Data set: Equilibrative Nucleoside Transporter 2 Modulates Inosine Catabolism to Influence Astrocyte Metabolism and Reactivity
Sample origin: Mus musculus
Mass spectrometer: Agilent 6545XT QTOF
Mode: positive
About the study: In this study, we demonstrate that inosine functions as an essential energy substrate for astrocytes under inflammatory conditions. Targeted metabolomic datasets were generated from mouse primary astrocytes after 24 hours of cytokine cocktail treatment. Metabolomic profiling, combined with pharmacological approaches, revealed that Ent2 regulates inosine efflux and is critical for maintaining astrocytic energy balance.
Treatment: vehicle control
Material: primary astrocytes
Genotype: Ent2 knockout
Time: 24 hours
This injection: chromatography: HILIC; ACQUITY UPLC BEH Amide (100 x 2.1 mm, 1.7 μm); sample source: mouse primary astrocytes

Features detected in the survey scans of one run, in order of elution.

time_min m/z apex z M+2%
12.26 55.054 3.1e2 - -
12.26 103.086 7.2e2 - -
12.27 139.051 7.3e2 - -
12.27 250.891 2.8e2 - -
12.28 245.197 2.4e2 - -
12.29 112.095 3.8e2 - -
12.31 143.118 3.5e2 - -
12.31 135.081 2.9e2 - -
12.32 132.076 4.4e2 - -
12.32 195.123 3.2e2 - -
12.33 117.110 2.8e2 - -
12.34 149.096 4.0e2 - -
12.34 111.044 3.8e2 - -
12.35 253.141 3.6e2 - -
12.35 169.133 3.4e2 - -
12.36 152.070 3.7e2 - -
12.36 100.077 2.5e2 - -
12.37 95.086 8.7e2 - -
12.38 438.100 2.7e2 - -
12.39 77.038 5.2e2 - -
12.39 83.050 3.7e2 - -
12.40 124.076 5.5e2 - -
12.40 153.138 3.2e2 - -
12.40 463.317 3.1e2 - -
12.41 619.182 3.6e2 - -
12.41 84.045 3.3e2 - -
12.42 109.065 6.9e2 - -
12.43 125.096 3.8e2 - -
12.43 143.117 2.9e2 - -
12.46 167.107 1.0e3 - -
12.46 183.102 5.4e2 - -
12.46 108.044 4.6e2 - -
12.46 108.080 2.9e2 - -
12.47 211.133 3.6e2 - -
12.47 151.113 2.9e2 - -
12.47 437.302 2.8e2 - -
12.47 400.350 2.7e2 - -
12.48 253.141 3.2e2 - -
12.49 153.091 5.2e2 - -
12.49 84.045 4.1e2 - -
12.49 179.106 2.6e2 - -
12.50 55.054 3.6e2 - -
12.50 100.077 2.9e2 - -
12.51 195.138 5.4e2 - -
12.51 111.080 7.0e2 - -
12.52 113.060 6.1e2 - -
12.53 202.105 5.6e2 - -
12.56 94.065 3.4e2 - -
12.56 196.965 2.8e2 - -
12.57 107.086 5.2e2 - -
12.57 141.091 4.3e2 - -
12.57 437.302 2.8e2 - -
12.58 109.101 6.0e2 - -
12.58 119.086 5.3e2 - -
12.58 222.113 3.9e2 - -
12.58 619.180 3.0e2 - -
12.59 137.097 5.1e2 - -
12.59 255.195 3.3e2 - -
12.60 109.064 5.6e2 - -
12.60 180.102 3.0e2 - -
12.61 393.286 4.4e2 - -
12.61 80.050 3.0e2 - -
12.62 123.117 4.3e2 - -
12.62 108.081 2.9e2 - -
12.64 169.133 3.0e2 - -
12.65 135.081 3.1e2 - -
12.65 165.091 2.9e2 - -
12.66 156.138 1.3e3 - -
12.66 97.065 1.3e3 - -
12.66 251.982 8.6e2 - -
12.66 111.044 4.3e2 - -
12.66 181.124 4.2e2 - -
12.66 463.317 3.1e2 - -
12.67 83.050 4.3e2 - -
12.67 128.070 3.8e2 - -
12.69 110.060 4.0e2 - -
12.69 444.404 2.6e2 - -
12.70 110.096 3.1e2 - -
12.71 123.081 1.4e3 - -
12.71 100.082 3.9e2 - -
12.71 193.122 3.1e2 - -
12.71 115.076 5.0e2 - -
12.71 265.003 4.7e2 - -
12.73 142.122 7.0e2 - -
12.73 99.044 6.1e2 - -
12.73 94.065 3.8e2 - -
12.73 213.992 3.3e2 - -
12.75 155.108 3.8e2 - -
12.76 239.127 3.1e2 - -
12.78 152.107 4.2e2 - -
12.79 141.091 3.5e2 - -
12.80 101.060 5.6e2 - -
12.80 222.113 3.6e2 - -
12.80 255.196 3.4e2 - -
12.81 102.128 4.9e2 - -
12.81 82.065 3.4e2 - -
12.81 429.240 2.9e2 - -
12.82 170.118 3.2e2 - -
12.82 102.091 3.2e2 - -
12.85 125.071 5.4e2 - -
12.85 153.138 4.5e2 - -
12.85 135.081 3.3e2 - -
12.86 108.080 3.5e2 - -
12.86 121.101 7.4e2 - -
12.87 80.050 2.7e2 - -
12.88 155.070 5.1e2 - -
12.89 152.070 4.8e2 - -
12.89 619.180 2.8e2 - -
12.89 168.103 2.7e2 - -
12.90 138.127 4.1e2 - -
12.90 444.403 2.8e2 - -
12.90 165.090 2.4e2 - -
12.91 109.065 5.3e2 - -
12.91 94.065 4.3e2 - -
12.91 96.080 4.0e2 - -
12.91 239.127 3.1e2 - -
12.93 196.169 9.2e2 - -
12.93 195.122 4.8e2 - -
12.94 429.239 3.0e2 - -
12.94 85.084 2.7e2 - -
12.95 181.124 3.7e2 - -
12.96 84.045 3.8e2 - -
12.97 117.110 8.3e2 - -
12.97 193.122 2.8e2 - -
12.98 100.082 4.0e2 - -
12.99 185.118 3.1e2 - -
13.00 320.873 3.2e2 - -
13.01 85.065 4.7e2 - -
13.01 128.070 3.2e2 - -
13.01 255.195 2.7e2 - -
13.01 132.077 4.0e2 - -
13.01 114.091 3.0e2 - -
13.01 131.163 2.8e2 - -
13.02 159.168 3.2e2 - -
13.02 110.096 3.0e2 - -
13.06 269.136 3.1e2 - -
13.06 83.050 3.7e2 - -
13.06 253.142 2.4e2 - -
13.07 111.044 3.7e2 - -
13.07 55.054 3.5e2 - -
13.09 112.076 4.8e2 - -
13.10 251.126 2.3e2 - -
13.11 138.128 3.7e2 - -
13.11 111.055 2.8e2 - -
13.11 253.227 4.1e2 - -
13.12 181.124 4.1e2 - -
13.12 95.060 3.0e2 - -
13.13 169.133 4.1e2 - -
13.13 85.085 3.5e2 - -
13.14 81.070 1.0e3 - -
13.14 84.045 2.5e2 - -
13.15 234.917 2.8e2 - -
13.16 241.002 8.6e2 - -
13.16 132.076 3.0e2 - -
13.18 141.091 3.4e2 - -
13.18 180.102 3.4e2 - -
13.19 320.874 2.7e2 - -
13.21 118.122 3.7e2 - -
13.21 138.127 3.0e2 - -
13.21 234.917 2.9e2 - -
13.22 237.195 6.1e2 - -
13.22 123.055 3.7e2 - -
13.23 131.163 3.9e2 - -
13.25 136.062 4.4e2 - -
13.25 152.108 3.7e2 - -
13.25 181.132 3.3e2 - -
13.25 137.106 3.1e2 - -
13.25 193.121 2.8e2 - -
13.26 255.195 3.7e2 - -
13.26 213.992 2.9e2 - -
13.26 112.076 4.6e2 - -
13.26 184.180 2.8e2 - -
13.26 253.141 2.6e2 - -
13.27 141.091 2.4e2 - -
13.28 139.075 7.8e2 - -
13.28 108.044 3.7e2 - -
13.29 110.060 3.3e2 - -
13.30 79.054 5.2e2 - -
13.30 110.096 3.3e2 - -
13.31 127.075 5.3e2 - -
13.31 137.097 4.9e2 - -
13.31 82.065 3.9e2 - -
13.31 180.102 3.3e2 - -
13.31 463.317 3.3e2 - -
13.32 214.180 4.5e2 - -
13.32 111.055 3.2e2 - -
13.33 165.091 3.2e2 - -
13.33 437.302 3.0e2 - -
13.34 128.071 3.3e2 - -
13.36 124.076 7.1e2 - -
13.36 176.875 2.8e2 - -
13.37 125.096 3.6e2 - -
13.37 306.856 3.1e2 - -
13.38 55.054 3.0e2 - -
13.39 184.180 3.2e2 - -
13.40 185.118 3.4e2 - -
13.44 96.080 3.3e2 - -
13.45 152.107 4.4e2 - -
13.45 109.065 4.5e2 - -
13.45 181.125 3.5e2 - -
13.46 146.926 2.8e2 - -
13.46 198.196 2.7e2 - -
13.47 94.065 4.4e2 - -
13.49 135.081 3.1e2 - -
13.50 180.102 3.6e2 - -
13.50 108.080 3.5e2 - -
13.50 124.076 5.3e2 - -
13.50 82.065 3.4e2 - -
13.50 304.899 3.1e2 - -
13.51 110.060 3.4e2 - -
13.52 138.127 3.8e2 - -
13.54 123.055 3.2e2 - -
13.54 463.316 2.6e2 - -
13.55 437.302 2.7e2 - -
13.55 181.126 2.6e2 - -
13.57 198.196 2.9e2 - -
13.59 138.066 1.2e3 - -
13.59 110.096 3.8e2 - -
13.60 306.857 3.3e2 - -
13.64 105.954 4.7e2 - -
13.64 184.180 3.1e2 - -
13.64 213.992 2.4e2 - -
13.65 195.122 4.1e2 - -
13.65 181.126 3.7e2 - -
13.65 118.122 3.9e2 - -
13.66 110.060 2.7e2 - -
13.67 124.076 6.2e2 - -
13.70 55.054 2.5e2 - -
13.70 102.128 4.0e2 - -
13.78 180.101 2.8e2 - -
13.80 204.226 3.4e2 - -
13.80 100.083 3.5e2 - -
13.82 124.076 5.8e2 - -
13.83 463.315 2.8e2 - -
13.84 110.096 3.9e2 - -
13.85 107.086 3.2e2 - -
13.86 274.910 3.6e2 - -
13.87 153.091 3.5e2 - -
13.87 85.065 2.9e2 - -
13.88 79.054 2.9e2 - -
13.90 195.123 4.3e2 - -
13.90 152.107 2.8e2 - -
13.90 82.065 3.3e2 - -
13.91 95.060 3.7e2 - -
13.91 195.138 3.6e2 - -
13.94 113.115 3.1e2 - -
13.96 169.133 4.6e2 - -
13.96 110.060 3.4e2 - -
13.96 100.083 2.8e2 - -
14.01 139.051 3.8e2 - -
14.02 123.116 2.3e2 - -
14.03 153.091 3.2e2 - -
14.05 112.076 3.6e2 - -
14.05 107.086 3.5e2 - -
14.05 170.128 3.1e2 - -
14.05 174.160 2.8e2 - -
14.07 74.096 1.1e3 - -
14.10 97.065 7.4e2 - -
14.10 77.038 3.7e2 - -
14.10 483.414 3.3e2 - -
14.11 222.113 4.6e2 - -
14.12 75.092 4.7e2 - -
14.14 82.065 2.8e2 - -
14.20 97.065 5.8e2 - -
14.20 195.138 3.2e2 - -
14.20 282.837 2.9e2 - -
14.21 110.071 2.8e2 - -
14.22 119.087 3.1e2 - -
14.23 483.414 3.5e2 - -
14.25 118.122 3.2e2 - -
14.25 91.054 3.2e2 - -
14.30 123.092 2.8e2 - -
14.30 96.080 2.7e2 - -
14.31 104.993 2.8e2 - -
14.32 77.038 3.3e2 - -
14.33 393.286 3.7e2 - -
14.33 110.071 3.6e2 - -
14.33 217.104 3.5e2 - -
14.33 174.160 3.1e2 - -
14.38 120.982 4.2e2 - -
14.38 195.137 2.8e2 - -
14.39 82.914 3.8e2 - -
14.40 184.920 3.2e2 - -
14.41 97.065 5.4e2 - -
14.42 485.430 4.0e2 - -
14.43 195.123 3.7e2 - -
14.45 156.139 3.4e2 - -
14.46 184.180 3.6e2 - -
14.49 81.913 4.3e2 - -
14.50 391.283 3.3e2 - -
14.50 263.145 2.9e2 - -
14.53 99.044 3.2e2 - -
14.57 388.802 2.6e2 - -
14.59 195.138 3.2e2 - -
14.61 146.926 4.2e2 - -
14.63 217.104 3.4e2 - -
14.64 97.065 5.6e2 - -
14.64 91.054 3.4e2 - -
14.64 391.283 2.7e2 - -
14.66 94.065 3.4e2 - -
14.68 77.038 2.7e2 - -
14.69 124.076 6.4e2 - -
14.69 184.180 3.8e2 - -
14.72 142.035 2.6e2 - -
14.73 156.139 2.6e2 - -
14.74 70.066 2.9e2 - -
14.74 113.060 2.7e2 - -
14.74 251.982 2.7e2 - -
14.74 388.802 2.6e2 - -
14.75 322.830 2.6e2 - -
14.76 241.002 3.4e2 - -
14.78 146.926 4.1e2 - -
14.80 121.101 3.5e2 - -
14.80 95.060 2.8e2 - -
14.82 140.002 3.7e2 - -
14.82 123.091 3.6e2 - -
14.82 96.081 3.4e2 - -
14.82 77.038 3.0e2 - -
14.82 156.139 2.6e2 - -
14.83 119.087 3.2e2 - -
14.87 94.065 3.2e2 - -
14.88 113.060 2.8e2 - -
14.92 115.076 3.4e2 - -
14.92 125.025 2.7e2 - -
14.93 91.054 3.2e2 - -
14.94 195.123 2.9e2 - -
14.94 217.104 3.3e2 - -
14.94 109.101 2.9e2 - -
14.96 153.138 4.0e2 - -
14.96 96.080 3.5e2 - -
14.97 195.138 3.4e2 - -
14.97 143.019 3.1e2 - -
14.98 393.285 3.2e2 - -
14.98 119.086 3.1e2 - -
14.99 82.065 3.8e2 - -
14.99 184.920 3.1e2 - -
14.99 184.180 3.4e2 - -
14.99 391.284 3.1e2 - -
15.00 91.054 3.5e2 - -
15.00 142.035 3.3e2 - -
15.01 118.122 2.9e2 - -
15.04 125.025 3.3e2 - -
15.04 93.070 3.0e2 - -
15.06 388.802 2.9e2 - -
15.08 112.076 3.7e2 - -
15.08 123.091 2.7e2 - -
15.11 124.076 4.7e2 - -
15.11 162.899 4.3e2 - -
15.14 97.065 6.1e2 - -
15.14 78.956 3.3e2 - -
15.14 143.018 2.6e2 - -
15.14 82.914 4.2e2 - -
15.14 485.430 3.1e2 - -
15.15 113.060 3.2e2 - -
15.16 139.075 4.1e2 - -
15.19 99.044 3.5e2 - -
15.19 391.284 3.4e2 - -
15.19 91.054 3.0e2 - -
15.20 77.039 4.0e2 - -
15.20 109.101 3.6e2 - -
15.22 124.076 4.0e2 - -
15.23 101.008 2.7e2 - -
15.24 195.137 2.5e2 - -
15.27 217.104 3.8e2 - -
15.29 104.071 3.2e2 - -
15.31 388.803 2.9e2 - -
15.32 112.076 2.9e2 - -
15.33 96.080 3.5e2 - -
15.34 78.956 3.0e2 - -
15.34 101.008 2.8e2 - -
15.34 119.087 2.8e2 - -
15.34 143.018 3.4e2 - -
15.37 81.913 4.6e2 - -
15.37 125.026 2.8e2 - -
15.37 184.920 2.7e2 - -
15.39 195.122 3.3e2 - -
15.39 99.044 2.7e2 - -
15.40 97.065 5.8e2 - -
15.40 225.131 3.2e2 - -
15.42 169.085 3.7e2 - -
15.42 391.284 3.5e2 - -
15.43 463.317 2.7e2 - -
15.43 393.286 2.6e2 - -
15.44 184.180 3.4e2 - -
15.48 82.065 3.4e2 - -
15.49 118.122 3.0e2 - -
15.50 124.076 5.8e2 - -
15.50 195.138 2.8e2 - -
15.52 152.070 4.0e2 - -
15.52 156.139 2.8e2 - -
15.53 82.914 3.5e2 - -
15.53 123.055 3.4e2 - -
15.54 93.070 4.1e2 - -
15.54 123.091 3.3e2 - -
15.54 119.088 3.0e2 - -
15.54 112.076 2.5e2 - -
15.57 142.035 3.4e2 - -
15.57 139.051 3.4e2 - -
15.58 118.122 3.0e2 - -
15.59 143.019 3.3e2 - -
